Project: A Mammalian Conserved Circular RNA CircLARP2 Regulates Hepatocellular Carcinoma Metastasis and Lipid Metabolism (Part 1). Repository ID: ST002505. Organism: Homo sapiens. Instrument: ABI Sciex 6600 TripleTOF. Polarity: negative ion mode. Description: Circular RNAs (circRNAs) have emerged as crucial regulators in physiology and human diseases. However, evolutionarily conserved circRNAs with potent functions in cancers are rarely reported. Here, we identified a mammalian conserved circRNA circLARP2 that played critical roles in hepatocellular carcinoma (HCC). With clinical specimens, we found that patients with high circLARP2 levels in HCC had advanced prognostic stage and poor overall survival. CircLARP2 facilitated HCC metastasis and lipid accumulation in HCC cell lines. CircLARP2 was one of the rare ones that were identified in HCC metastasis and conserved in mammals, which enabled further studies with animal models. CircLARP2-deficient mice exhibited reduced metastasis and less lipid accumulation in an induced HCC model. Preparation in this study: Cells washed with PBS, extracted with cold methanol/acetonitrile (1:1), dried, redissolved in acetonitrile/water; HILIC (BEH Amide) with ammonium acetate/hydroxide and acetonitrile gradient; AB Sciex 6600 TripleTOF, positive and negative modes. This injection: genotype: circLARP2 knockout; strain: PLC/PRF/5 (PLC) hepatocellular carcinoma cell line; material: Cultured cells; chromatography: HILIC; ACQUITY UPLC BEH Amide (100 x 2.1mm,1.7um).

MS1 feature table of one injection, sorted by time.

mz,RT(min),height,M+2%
473.964,0.87,1.9e5,-
673.989,0.87,1.9e5,-
830.758,0.87,1.5e5,-
283.165,0.87,1.5e5,-
353.999,0.87,1.4e5,-
519.985,0.87,1.3e5,-
214.024,0.87,1.2e5,-
525.977,0.87,1.1e5,-
348.897,0.88,9.0e5,-
484.873,0.88,8.6e5,-
204.067,0.88,7.9e5,-
416.885,0.88,7.7e5,-
280.909,0.88,7.4e5,-
202.109,0.88,7.4e5,-
552.860,0.88,6.7e5,-
620.848,0.88,5.7e5,-
704.810,0.88,3.8e5,-
225.000,0.88,3.1e5,-
365.119,0.88,2.8e5,-
206.082,0.88,2.5e5,-
772.797,0.88,2.3e5,-
840.785,0.88,2.0e5,-
405.976,0.88,2.0e5,-
230.065,0.88,2.0e5,-
569.962,0.88,1.9e5,-
337.989,0.88,1.8e5,-
637.950,0.88,1.8e5,-
512.925,0.88,1.7e5,-
218.022,0.88,1.6e5,-
240.086,0.88,1.6e5,-
308.962,0.88,1.5e5,-
329.192,0.88,1.5e5,-
551.954,0.88,1.2e5,-
355.032,0.88,1.2e5,-
282.907,0.88,9.1e4,-
636.822,0.90,3.9e5,-
445.077,0.90,2.9e5,-
335.112,0.90,2.5e5,-
376.949,0.90,2.1e5,-
257.053,0.90,1.8e5,-
259.131,0.90,1.4e5,-
287.141,0.90,1.2e5,-
856.761,0.90,1.2e5,-
242.102,0.90,1.1e5,-
500.847,0.92,3.3e5,-
432.859,0.92,2.5e5,-
202.013,0.92,1.3e5,-
626.793,0.92,1.2e5,-
528.899,0.92,1.1e5,-
212.921,0.92,1.1e5,-
804.748,0.92,1.0e5,-
296.883,0.92,9.8e4,-
364.871,0.93,2.6e5,-
201.038,0.93,1.4e5,-
249.024,0.93,1.3e5,-
736.758,0.93,9.9e4,-
448.833,0.93,9.5e4,-
299.100,0.95,3.5e5,-
232.044,0.95,3.3e5,-
490.818,0.95,1.0e5,-
345.106,0.97,1.5e5,-
263.879,0.99,3.4e5,-
265.876,0.99,3.2e5,-
374.247,1.03,1.1e6,4
420.252,1.03,4.4e5,-
488.240,1.04,1.2e5,-
304.048,1.06,5.6e5,8
223.029,1.08,1.0e5,-
293.177,1.12,8.9e5,-
236.106,1.12,4.8e5,-
221.155,1.12,3.2e5,-
220.147,1.12,2.6e5,-
361.165,1.12,2.1e5,-
297.154,1.12,1.8e5,-
239.130,1.13,4.2e5,-
301.160,1.13,4.1e5,-
390.242,1.13,1.5e5,-
267.173,1.13,1.4e5,-
497.351,1.13,1.2e5,-
369.148,1.13,1.2e5,-
387.153,1.15,1.8e5,-
248.010,1.15,1.0e5,-
277.185,1.15,9.9e4,-
341.147,1.17,4.5e5,8
309.175,1.17,1.4e5,-
666.063,1.19,2.4e5,15
311.170,1.22,5.8e5,-
388.157,1.22,1.1e5,-
619.292,1.24,2.4e5,-
434.239,1.24,1.6e5,-
360.223,1.26,1.3e5,-
353.202,1.26,1.1e5,-
555.275,1.26,1.1e5,-
291.201,1.28,1.1e5,-
410.239,1.29,1.1e5,-
398.268,1.31,1.1e5,-
345.133,1.31,1.1e5,-
586.318,1.31,1.0e5,-
277.146,1.33,4.6e5,-
386.239,1.33,1.1e5,-
